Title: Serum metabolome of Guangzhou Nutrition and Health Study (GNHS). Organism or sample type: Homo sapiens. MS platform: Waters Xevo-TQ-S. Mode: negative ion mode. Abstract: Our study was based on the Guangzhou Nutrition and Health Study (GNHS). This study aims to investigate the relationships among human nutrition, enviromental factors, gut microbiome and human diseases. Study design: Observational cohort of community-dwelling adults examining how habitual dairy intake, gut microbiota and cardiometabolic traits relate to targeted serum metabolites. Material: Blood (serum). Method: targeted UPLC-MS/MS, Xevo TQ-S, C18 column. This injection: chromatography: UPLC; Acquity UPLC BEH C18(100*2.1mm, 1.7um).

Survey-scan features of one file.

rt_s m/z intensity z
427 339.000 3.7e2 -
427 253.000 5.5e3 -
433 250.000 7.5e3 -
436 596.100 4.5e4 -
436 250.000 8.0e3 -
436 443.100 1.4e4 -
437 596.100 3.1e4 -
441 371.000 2.9e4 -
444 253.000 2.5e3 -
444 371.000 1.9e4 -
444 250.000 2.6e3 -
446 443.100 1.1e4 -
447 250.000 2.1e3 -
450 250.000 1.1e3 -
454 600.100 1.7e6 -
454 596.100 7.0e6 -
455 250.000 2.1e3 -
460 339.000 2.1e6 -
462 524.000 4.1e4 -
462 600.100 2.2e4 -
464 253.000 4.7e6 -
465 250.000 7.7e4 -
467 518.000 1.5e6 -
467 514.000 1.6e4 -
471 600.100 3.5e3 -
472 596.100 1.3e4 -
473 371.000 2.0e5 -
474 339.000 7.1e3 -
477 596.100 1.3e4 -
482 339.000 9.2e3 -
484 253.000 5.3e3 -
485 250.000 7.8e3 -
485 339.000 7.8e3 -
488 253.000 3.1e3 -
490 339.000 9.8e3 -
